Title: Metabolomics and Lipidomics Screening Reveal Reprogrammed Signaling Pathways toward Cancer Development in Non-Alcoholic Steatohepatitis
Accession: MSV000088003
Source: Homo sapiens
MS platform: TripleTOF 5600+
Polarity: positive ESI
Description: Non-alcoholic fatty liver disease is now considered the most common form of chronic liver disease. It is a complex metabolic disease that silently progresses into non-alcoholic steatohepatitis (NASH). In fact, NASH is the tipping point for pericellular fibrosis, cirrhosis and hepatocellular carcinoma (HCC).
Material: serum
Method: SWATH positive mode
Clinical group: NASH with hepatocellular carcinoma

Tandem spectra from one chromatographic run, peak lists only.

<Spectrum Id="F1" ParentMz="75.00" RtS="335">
<mass_to_charge>50.015 51.021 53.002 53.039 53.999 55.017 55.053 56.048 58.869 59.049 60.044 60.053 61.030 65.036 68.049 69.045 70.065 72.083 73.067</mass_to_charge>
<height>4 6 11 6 2 4 17 4 3 100 18 2 27 5 5 10 8 6 5</height>
</Spectrum>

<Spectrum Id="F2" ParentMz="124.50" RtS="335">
<mass_to_charge>50.014 51.022 53.038 58.064 59.048 65.037 67.052 70.066 73.064 77.038 78.041 79.054 91.053 93.067 102.043 103.053 104.057 118.085 119.072 120.080 121.085 122.095</mass_to_charge>
<height>7 22 10 10 12 17 5 5 9 72 7 9 34 11 7 74 16 20 11 100 17 7</height>
</Spectrum>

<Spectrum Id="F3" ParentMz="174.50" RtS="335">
<mass_to_charge>53.038 77.038 79.053 91.053 93.068 103.053 104.056 107.048 118.065 119.072 120.079 121.082 131.047 148.039 149.057 160.075 166.085 167.089</mass_to_charge>
<height>2 8 6 7 7 27 5 3 3 3 100 22 6 5 4 3 14 2</height>
</Spectrum>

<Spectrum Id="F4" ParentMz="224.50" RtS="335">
<mass_to_charge>77.039 91.054 94.066 118.066 120.082 132.044 136.076 145.102 146.061 149.024 149.062 150.057 165.058 166.085 174.056 192.067 205.161 209.095 210.052 211.109 219.178 220.183</mass_to_charge>
<height>25 41 25 34 100 24 54 32 80 56 26 25 34 47 28 59 83 28 82 38 27 25</height>
</Spectrum>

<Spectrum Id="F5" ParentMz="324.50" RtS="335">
<mass_to_charge>120.079 121.082 136.073 165.054 166.086 167.089 182.082 197.926 210.049 226.023 264.121 292.116 305.130 306.135 307.047 307.089 308.085 310.125 311.124 319.134 321.060 321.136</mass_to_charge>
<height>90 10 5 10 100 12 7 6 9 7 6 6 16 6 6 6 5 15 12 15 5 17</height>
</Spectrum>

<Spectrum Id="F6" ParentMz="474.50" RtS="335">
<mass_to_charge>147.067 166.088 207.036 210.052 221.086 225.045 226.026 242.001 281.050 295.105 341.022 342.023 343.021 369.125 429.088 430.086 431.090 445.122 446.121 447.121 462.148 463.149</mass_to_charge>
<height>30 19 35 32 42 17 50 23 25 14 100 42 24 30 65 31 24 90 34 23 17 15</height>
</Spectrum>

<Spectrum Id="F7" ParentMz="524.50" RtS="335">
<mass_to_charge>147.066 166.086 210.050 221.086 226.023 241.994 281.050 282.053 283.052 299.060 326.968 341.017 369.117 415.038 417.034 503.106 504.111 509.162 510.191 519.139 520.141 521.147</mass_to_charge>
<height>13 17 25 15 32 13 100 24 18 15 13 17 13 24 16 29 12 12 12 20 11 13</height>
</Spectrum>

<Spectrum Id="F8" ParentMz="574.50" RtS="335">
<mass_to_charge>166.083 210.050 217.072 221.085 222.081 223.083 226.024 241.997 267.001 268.998 355.069 369.125 391.093 397.111 407.066 413.094 429.090 434.108 519.281 551.219 571.164 572.271</mass_to_charge>
<height>39 100 15 32 17 22 82 64 15 15 34 31 43 57 26 27 17 26 21 36 39 16</height>
</Spectrum>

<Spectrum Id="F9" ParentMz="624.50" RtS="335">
<mass_to_charge>210.055 221.086 226.028 241.998 243.999 267.004 267.995 281.054 355.072 356.072 357.074 371.110 400.995 415.051 489.070 584.180 610.187 611.190 612.185 613.191 614.185 618.143</mass_to_charge>
<height>15 31 25 32 10 22 10 19 97 29 29 11 10 11 10 12 100 64 58 25 22 13</height>
</Spectrum>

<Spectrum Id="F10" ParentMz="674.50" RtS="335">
<mass_to_charge>149.070 210.049 221.089 226.023 241.999 243.005 244.006 326.972 341.014 355.076 357.073 429.081 431.089 473.030 584.162 644.790 652.103 660.330 664.411 666.276 666.750 667.206</mass_to_charge>
<height>22 43 32 80 45 16 19 33 45 35 19 100 38 18 20 36 26 21 16 16 16 21</height>
</Spectrum>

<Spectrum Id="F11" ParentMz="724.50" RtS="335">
<mass_to_charge>112.897 204.042 210.051 226.026 242.000 243.995 471.040 473.031 487.021 562.204 584.176 600.135 652.067 703.659 703.884 705.143 707.906 710.012 710.110 710.320 716.067 720.049</mass_to_charge>
<height>24 38 20 77 100 39 39 34 35 23 21 63 20 26 21 21 21 21 26 21 56 21</height>
</Spectrum>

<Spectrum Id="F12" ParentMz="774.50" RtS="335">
<mass_to_charge>226.025 242.001 243.999 357.918 471.044 489.019 503.103 584.195 585.188 594.134 602.120 758.039 758.234 758.413 759.222 759.421 760.221 760.266 760.420 761.223 765.339 769.841</mass_to_charge>
<height>24 28 7 7 7 9 8 9 7 10 8 9 25 100 12 44 10 10 9 9 8 9</height>
</Spectrum>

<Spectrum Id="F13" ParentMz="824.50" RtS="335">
<mass_to_charge>226.026 241.998 244.000 431.011 455.068 528.882 542.890 602.920 626.773 652.977 656.778 803.884 804.884 805.220 805.879 805.962 809.345 818.975 819.970 821.387 821.887 822.888</mass_to_charge>
<height>14 21 5 6 7 7 14 19 12 12 8 75 22 6 6 5 6 6 8 12 100 26</height>
</Spectrum>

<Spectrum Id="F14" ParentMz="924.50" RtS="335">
<mass_to_charge>204.040 226.022 241.996 584.174 601.133 616.107 843.865 845.184 859.858 901.841 902.797 905.756 906.090 906.264 907.263 908.269 913.060 913.721 916.085 917.833 917.903 922.013</mass_to_charge>
<height>40 69 76 49 37 38 59 33 56 80 53 34 35 84 99 38 35 46 54 100 31 74</height>
</Spectrum>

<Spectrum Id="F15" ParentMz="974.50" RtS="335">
<mass_to_charge>112.895 226.030 242.002 600.140 602.915 652.974 717.089 803.881 804.893 805.881 821.896 822.906 843.826 859.857 953.013 954.784 963.114 965.057 966.505 969.836 972.327 972.922</mass_to_charge>
<height>14 29 60 13 20 14 15 62 15 15 100 16 16 16 29 17 13 17 17 42 17 13</height>
</Spectrum>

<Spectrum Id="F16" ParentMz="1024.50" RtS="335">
<mass_to_charge>112.901 204.040 226.025 241.999 600.147 843.876 844.890 924.774 1000.965 1004.588 1005.305 1005.635 1005.850 1007.499 1010.276 1010.446 1011.969 1015.399 1019.043 1021.199 1021.994 1022.838</mass_to_charge>
<height>20 38 31 100 17 53 43 21 22 41 22 55 66 22 16 16 22 16 27 22 42 17</height>
</Spectrum>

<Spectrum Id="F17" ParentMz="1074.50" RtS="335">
<mass_to_charge>204.043 226.027 227.030 241.999 284.991 671.062 843.847 859.839 906.739 1051.079 1051.468 1052.915 1054.832 1056.016 1056.300 1060.785 1067.058 1067.167 1068.937 1069.329 1071.912 1072.213</mass_to_charge>
<height>22 30 25 100 29 26 39 66 34 22 29 65 29 29 29 29 29 29 58 29 22 37</height>
</Spectrum>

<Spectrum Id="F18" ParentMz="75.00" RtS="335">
<mass_to_charge>50.016 51.020 53.004 53.037 53.998 55.053 59.049 60.050 61.029 65.038 69.044 70.066 72.042 72.079 73.065</mass_to_charge>
<height>3 4 11 10 4 8 100 14 21 8 15 8 4 5 4</height>
</Spectrum>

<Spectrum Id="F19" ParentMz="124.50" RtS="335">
<mass_to_charge>50.014 51.022 53.038 58.063 59.048 65.037 70.064 73.064 77.037 78.042 79.054 91.053 93.066 103.053 104.055 118.064 118.084 119.074 120.079 121.028 121.082 122.093</mass_to_charge>
<height>6 21 12 11 13 15 6 7 70 8 10 41 13 97 13 8 17 7 100 6 18 5</height>
</Spectrum>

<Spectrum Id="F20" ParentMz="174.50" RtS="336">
<mass_to_charge>53.038 70.065 77.038 79.054 91.054 93.070 103.054 104.057 107.050 118.066 119.072 120.081 121.084 131.050 148.040 149.059 160.078 166.086 167.090</mass_to_charge>
<height>2 3 9 7 7 7 26 5 4 3 2 100 22 5 5 4 2 13 2</height>
</Spectrum>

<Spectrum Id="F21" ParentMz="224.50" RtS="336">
<mass_to_charge>91.055 94.064 118.064 119.051 120.045 120.082 136.077 146.061 147.067 149.025 150.054 159.067 165.057 166.087 174.056 192.066 203.057 205.159 210.051 211.109 219.176 220.182</mass_to_charge>
<height>20 20 31 18 22 46 54 55 26 68 18 19 38 28 24 42 18 100 60 26 24 28</height>
</Spectrum>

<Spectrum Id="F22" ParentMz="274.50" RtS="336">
<mass_to_charge>120.080 121.029 137.050 149.022 150.024 151.062 166.085 175.106 180.102 203.102 205.085 206.092 210.049 226.022 235.115 239.113 251.194 258.106 261.038 261.092 263.104 265.153</mass_to_charge>
<height>4 5 3 100 11 3 6 3 3 3 10 2 6 8 3 4 3 5 2 9 10 3</height>
</Spectrum>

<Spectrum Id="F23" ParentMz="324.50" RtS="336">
<mass_to_charge>120.080 121.084 137.064 160.074 161.071 165.054 166.086 167.089 182.079 210.051 213.107 226.023 292.120 301.146 302.208 305.143 307.081 310.130 311.124 319.134 320.143 321.131</mass_to_charge>
<height>65 10 5 6 4 7 100 11 6 7 5 9 4 7 4 10 9 19 11 19 6 21</height>
</Spectrum>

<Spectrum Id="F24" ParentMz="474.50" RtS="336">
<mass_to_charge>147.065 166.088 207.033 210.051 221.084 225.057 226.025 242.000 281.050 324.991 341.019 342.017 343.017 369.122 429.086 430.090 431.087 445.117 446.123 447.121 459.176 462.150</mass_to_charge>
<height>28 16 22 21 35 15 40 17 19 15 100 35 20 19 72 37 20 98 34 28 17 20</height>
</Spectrum>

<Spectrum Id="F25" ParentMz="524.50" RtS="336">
<mass_to_charge>147.066 166.087 210.051 221.085 226.025 241.997 281.050 282.049 283.048 299.065 326.968 369.110 415.034 489.303 503.114 504.105 505.105 507.235 519.144 520.146 521.165 522.130</mass_to_charge>
<height>14 11 15 31 21 15 100 25 17 11 17 13 26 9 37 29 17 10 26 17 16 9</height>
</Spectrum>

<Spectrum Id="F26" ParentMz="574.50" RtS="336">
<mass_to_charge>166.082 210.049 221.085 226.024 241.998 243.006 269.014 355.072 391.091 397.109 413.075 423.042 456.069 471.046 551.208 552.209 553.180 555.141 561.265 563.238 570.165 572.348</mass_to_charge>
<height>18 94 33 100 49 17 20 28 18 49 27 17 21 36 36 25 26 21 30 39 40 20</height>
</Spectrum>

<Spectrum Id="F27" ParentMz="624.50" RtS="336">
<mass_to_charge>210.048 221.085 226.025 241.998 266.996 268.993 281.051 355.069 356.069 357.070 371.099 400.980 487.017 489.020 601.319 602.152 609.228 610.182 611.181 612.177 613.155 616.116</mass_to_charge>
<height>7 14 21 31 15 10 25 67 28 13 11 12 12 8 7 7 11 100 61 36 9 8</height>
</Spectrum>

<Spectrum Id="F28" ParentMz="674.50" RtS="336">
<mass_to_charge>112.896 210.048 221.082 226.027 241.998 242.996 243.995 281.056 341.016 342.028 355.068 429.081 430.091 431.094 471.040 487.032 502.969 520.198 584.194 659.114 667.296 668.025</mass_to_charge>
<height>18 43 23 81 100 16 27 23 52 26 56 70 28 53 20 22 26 18 44 20 60 35</height>
</Spectrum>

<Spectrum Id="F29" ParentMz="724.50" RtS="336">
<mass_to_charge>204.039 210.051 226.025 227.026 241.995 243.000 413.079 429.053 433.136 471.047 480.993 487.026 488.030 497.011 544.969 580.128 600.154 708.837 709.672 716.290 718.090 720.859</mass_to_charge>
<height>47 26 100 18 80 22 22 16 16 32 30 33 17 18 28 41 53 21 21 16 16 26</height>
</Spectrum>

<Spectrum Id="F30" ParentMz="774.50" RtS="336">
<mass_to_charge>241.999 353.142 455.056 471.042 487.008 678.852 751.250 755.010 755.683 758.217 758.416 759.219 759.419 760.224 760.435 761.203 761.580 762.209 763.218 768.831 770.702 772.298</mass_to_charge>
<height>38 8 8 8 8 8 11 9 12 72 100 66 35 26 15 13 9 7 11 12 8 11</height>
</Spectrum>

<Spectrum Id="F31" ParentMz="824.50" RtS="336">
<mass_to_charge>204.044 226.017 241.995 560.901 584.169 600.159 602.905 652.985 801.923 803.865 804.884 807.970 812.378 815.328 816.615 820.906 821.152 821.655 821.725 821.890 822.380 822.896</mass_to_charge>
<height>5 5 12 7 11 8 8 8 6 66 11 5 10 7 5 5 8 6 5 100 5 30</height>
</Spectrum>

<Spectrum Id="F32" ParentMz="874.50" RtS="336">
<mass_to_charge>112.898 226.028 242.003 243.000 243.999 473.033 488.037 580.567 600.125 601.170 652.073 854.137 857.375 859.844 860.861 861.118 861.861 862.245 862.862 863.922 865.142 870.413</mass_to_charge>
<height>3 4 7 4 3 5 4 4 3 5 4 11 3 100 21 3 11 3 6 3 3 4</height>
</Spectrum>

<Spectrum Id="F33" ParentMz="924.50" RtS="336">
<mass_to_charge>226.021 242.001 600.156 601.191 748.066 785.989 859.823 905.088 906.285 907.278 909.078 910.287 916.664 917.816 917.916 918.701 920.088 920.439 921.069 921.976 922.042 922.111</mass_to_charge>
<height>23 52 18 32 31 24 42 35 35 100 17 17 33 24 20 74 17 39 35 30 70 22</height>
</Spectrum>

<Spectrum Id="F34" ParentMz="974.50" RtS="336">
<mass_to_charge>204.036 226.022 241.998 591.129 620.112 636.110 803.888 804.880 821.878 822.896 859.883 957.161 958.661 961.347 961.461 961.982 963.098 963.798 966.302 968.208 968.451 969.927</mass_to_charge>
<height>18 17 57 15 16 16 32 18 100 55 23 29 19 20 20 15 29 20 34 37 20 29</height>
</Spectrum>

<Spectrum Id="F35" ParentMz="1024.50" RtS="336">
<mass_to_charge>241.995 589.976 600.140 776.808 843.877 859.834 900.683 949.396 1001.338 1001.624 1002.268 1003.212 1004.583 1009.058 1010.987 1011.827 1012.982 1013.405 1015.987 1017.216 1017.847 1020.060</mass_to_charge>
<height>100 26 79 30 82 39 32 33 34 34 34 25 25 34 76 51 34 34 51 25 68 34</height>
</Spectrum>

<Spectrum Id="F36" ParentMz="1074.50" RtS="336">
<mass_to_charge>112.896 204.044 226.020 241.999 859.827 863.697 975.348 1052.473 1053.628 1053.906 1054.825 1055.334 1061.910 1063.903 1064.364 1065.793 1066.978 1067.518 1069.701 1069.803 1072.308 1072.960</mass_to_charge>
<height>43 40 56 90 100 36 39 40 40 40 80 40 30 40 40 40 61 40 30 30 30 41</height>
</Spectrum>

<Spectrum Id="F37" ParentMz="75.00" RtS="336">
<mass_to_charge>50.013 51.021 53.002 53.037 55.053 56.050 58.027 59.048 60.043 60.055 60.080 61.033 62.037 65.038 67.052 69.043 70.061 72.044 72.077</mass_to_charge>
<height>7 5 19 10 9 7 4 100 9 5 4 12 4 6 2 31 6 4 3</height>
</Spectrum>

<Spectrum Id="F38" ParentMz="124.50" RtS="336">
<mass_to_charge>51.023 53.040 58.065 59.049 65.040 70.065 73.065 77.039 78.042 79.054 81.069 91.055 93.069 102.048 103.055 104.057 118.086 119.077 120.082 121.028 121.084 122.095</mass_to_charge>
<height>19 9 7 10 13 5 6 64 5 9 4 31 12 5 73 7 30 7 100 5 15 9</height>
</Spectrum>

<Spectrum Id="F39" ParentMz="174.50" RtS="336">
<mass_to_charge>53.038 70.065 77.038 79.054 91.053 93.069 103.053 104.057 107.050 119.072 120.081 121.085 131.050 148.039 166.087</mass_to_charge>
<height>2 2 8 5 6 5 24 4 4 3 100 15 4 3 9</height>
</Spectrum>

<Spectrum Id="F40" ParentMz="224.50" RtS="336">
<mass_to_charge>91.054 94.067 103.047 118.065 120.046 120.081 129.065 136.077 146.061 149.024 159.067 165.055 166.087 174.059 177.057 192.066 203.055 205.160 208.134 210.053 211.112 220.184</mass_to_charge>
<height>29 25 32 36 32 74 31 48 77 66 33 38 49 32 30 77 26 100 32 85 39 41</height>
</Spectrum>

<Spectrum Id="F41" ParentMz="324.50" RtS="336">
<mass_to_charge>120.079 121.082 158.079 160.075 165.054 166.085 167.086 173.087 179.101 182.081 197.926 210.048 226.023 292.115 301.141 302.203 305.131 307.081 310.126 311.123 319.132 321.135</mass_to_charge>
<height>67 9 4 5 6 100 19 4 4 6 5 8 6 6 4 6 11 7 13 12 21 15</height>
</Spectrum>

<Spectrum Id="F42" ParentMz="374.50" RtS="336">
<mass_to_charge>73.047 120.082 129.057 149.024 166.089 188.070 209.093 210.051 226.025 241.999 252.075 253.084 267.000 268.000 268.999 351.104 355.074 356.073 357.073 358.067 363.164 371.103</mass_to_charge>
<height>23 30 22 82 55 57 24 87 42 27 34 24 66 27 24 25 100 31 38 22 32 46</height>
</Spectrum>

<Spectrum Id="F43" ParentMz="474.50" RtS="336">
<mass_to_charge>147.066 166.086 207.033 210.047 221.082 226.024 241.998 283.054 295.098 341.017 342.019 343.012 369.120 429.091 430.087 431.086 445.113 446.116 447.117 459.166 461.244 462.154</mass_to_charge>
<height>23 21 25 34 31 64 45 18 16 100 45 17 27 58 30 17 90 37 24 20 15 18</height>
</Spectrum>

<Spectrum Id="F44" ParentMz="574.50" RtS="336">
<mass_to_charge>166.083 202.044 210.048 221.086 226.024 227.033 241.997 244.000 295.104 305.127 371.116 391.100 397.108 407.061 413.085 487.027 552.252 553.212 556.156 556.332 557.267 569.184</mass_to_charge>
<height>32 16 91 18 100 15 59 17 17 18 19 33 54 33 21 18 24 16 17 15 28 24</height>
</Spectrum>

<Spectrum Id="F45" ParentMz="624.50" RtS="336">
<mass_to_charge>210.052 221.085 222.082 226.023 241.999 267.000 281.050 355.069 356.067 357.070 371.091 416.039 461.065 487.015 502.994 602.188 610.182 611.181 612.182 613.185 614.183 616.117</mass_to_charge>
<height>7 13 5 11 14 11 7 53 18 7 8 6 7 6 6 6 100 67 53 23 13 6</height>
</Spectrum>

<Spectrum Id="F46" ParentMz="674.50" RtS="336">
<mass_to_charge>204.041 221.080 226.025 242.001 243.992 341.014 355.074 356.082 429.089 430.101 455.071 465.061 471.046 473.029 475.058 489.007 504.988 559.040 600.138 644.796 647.918 660.165</mass_to_charge>
<height>29 40 66 55 20 43 45 22 100 27 22 22 24 25 21 40 23 27 24 39 29 26</height>
</Spectrum>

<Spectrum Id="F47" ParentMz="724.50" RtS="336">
<mass_to_charge>112.896 204.042 226.026 242.000 244.001 423.082 456.105 471.039 473.050 487.018 489.024 600.154 601.163 701.883 703.365 704.212 704.894 706.335 710.071 712.434 713.846 718.086</mass_to_charge>
<height>14 17 46 100 16 21 21 17 22 34 14 17 22 30 17 14 30 14 14 14 14 14</height>
</Spectrum>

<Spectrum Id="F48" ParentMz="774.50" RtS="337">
<mass_to_charge>204.041 226.024 241.996 600.148 752.329 754.589 755.355 757.629 758.217 758.292 758.408 759.221 759.416 760.045 760.221 760.426 761.229 762.219 763.015 765.212 766.844 771.802</mass_to_charge>
<height>7 13 33 7 12 10 7 10 32 8 100 33 57 8 17 22 21 8 8 9 14 10</height>
</Spectrum>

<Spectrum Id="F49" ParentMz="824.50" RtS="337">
<mass_to_charge>226.025 241.997 355.085 560.897 584.179 600.149 602.919 639.801 652.979 656.781 662.907 730.839 791.996 801.055 802.307 803.877 804.890 806.886 809.002 821.732 821.879 822.891</mass_to_charge>
<height>9 16 7 6 9 5 9 6 6 10 8 6 6 7 6 77 22 7 6 7 100 28</height>
</Spectrum>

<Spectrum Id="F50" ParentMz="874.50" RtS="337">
<mass_to_charge>204.042 241.997 455.074 471.020 487.010 488.030 570.909 584.166 690.050 736.834 792.004 826.118 856.706 859.841 860.840 861.599 861.839 862.785 866.807 867.380 868.739 870.684</mass_to_charge>
<height>3 13 3 3 4 3 3 3 3 3 4 7 4 100 34 4 15 4 3 7 3 4</height>
</Spectrum>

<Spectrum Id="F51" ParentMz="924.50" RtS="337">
<mass_to_charge>204.038 226.027 241.997 489.032 859.834 902.727 903.160 903.867 905.089 905.428 906.284 906.732 906.862 908.239 909.887 912.368 912.753 913.742 917.793 917.918 918.730 922.024</mass_to_charge>
<height>35 43 80 32 48 31 25 43 86 37 80 28 25 37 47 55 68 62 31 37 49 100</height>
</Spectrum>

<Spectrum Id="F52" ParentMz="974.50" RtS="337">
<mass_to_charge>112.897 114.899 204.042 242.002 242.970 487.020 584.189 594.148 601.153 803.882 821.899 822.895 846.128 859.850 951.843 955.106 961.085 962.433 963.008 966.091 968.111 968.959</mass_to_charge>
<height>24 18 21 50 13 31 29 17 13 44 100 30 15 36 21 57 21 41 43 22 27 16</height>
</Spectrum>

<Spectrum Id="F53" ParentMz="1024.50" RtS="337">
<mass_to_charge>112.892 204.041 226.025 242.002 597.094 626.126 677.874 843.878 843.921 845.015 859.788 859.846 874.134 884.902 1002.778 1006.220 1008.757 1009.196 1013.149 1018.207 1020.182 1020.652</mass_to_charge>
<height>25 92 29 80 18 24 19 91 21 28 21 100 21 29 15 23 23 23 23 23 23 23</height>
</Spectrum>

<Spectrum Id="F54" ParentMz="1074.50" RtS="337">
<mass_to_charge>112.893 204.041 219.019 226.024 241.999 243.012 244.003 594.127 600.125 797.706 907.886 932.975 983.069 1010.844 1035.976 1038.005 1050.898 1055.619 1058.167 1063.507 1064.954 1069.955</mass_to_charge>
<height>32 67 15 27 100 12 24 24 43 28 15 15 24 32 24 24 16 33 8 16 73 16</height>
</Spectrum>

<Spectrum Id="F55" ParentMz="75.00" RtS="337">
<mass_to_charge>51.026 53.002 53.039 54.004 55.054 56.049 57.034 58.029 59.050 60.046 60.080 61.034 65.039 69.043 70.066 72.083</mass_to_charge>
<height>5 12 9 3 17 19 2 8 100 9 3 16 3 16 7 3</height>
</Spectrum>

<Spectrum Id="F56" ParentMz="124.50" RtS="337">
<mass_to_charge>51.023 53.038 58.065 59.050 59.072 65.039 70.066 73.065 77.039 78.043 79.054 91.054 93.068 100.076 103.054 104.058 118.066 118.087 119.077 120.081 121.083 122.095</mass_to_charge>
<height>19 10 12 12 5 11 5 9 69 8 10 29 11 11 77 10 9 15 5 100 15 7</height>
</Spectrum>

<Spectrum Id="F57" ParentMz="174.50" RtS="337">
<mass_to_charge>53.038 70.066 77.038 79.054 91.054 93.070 103.054 104.057 107.050 118.064 119.072 120.081 121.084 131.050 148.040 149.059 160.077 166.087 167.090</mass_to_charge>
<height>2 3 7 5 6 6 23 5 4 3 2 100 19 5 3 3 2 12 2</height>
</Spectrum>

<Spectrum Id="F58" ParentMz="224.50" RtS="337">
<mass_to_charge>118.064 120.045 120.078 129.068 132.042 136.074 145.100 146.057 147.058 149.023 159.063 165.054 166.084 174.055 177.051 192.065 205.158 206.160 209.153 210.050 211.108 220.181</mass_to_charge>
<height>26 25 70 24 24 36 27 56 23 72 32 32 42 25 23 49 100 23 23 85 35 45</height>
</Spectrum>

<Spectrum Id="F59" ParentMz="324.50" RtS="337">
<mass_to_charge>120.082 158.082 165.058 166.087 167.091 182.082 197.932 210.054 226.027 241.999 292.121 297.161 301.144 302.210 305.133 307.081 310.132 311.129 313.154 319.137 320.149 321.146</mass_to_charge>
<height>75 7 10 100 17 7 7 8 9 9 9 7 7 7 13 8 27 14 8 21 8 13</height>
</Spectrum>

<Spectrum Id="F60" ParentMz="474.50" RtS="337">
<mass_to_charge>147.064 166.084 207.030 210.050 221.085 226.023 241.998 281.050 295.103 341.017 342.020 343.015 369.119 429.088 430.089 431.082 445.121 446.120 447.116 459.173 462.147 464.145</mass_to_charge>
<height>31 14 22 26 39 46 19 24 19 100 47 33 18 77 25 16 84 29 27 14 17 15</height>
</Spectrum>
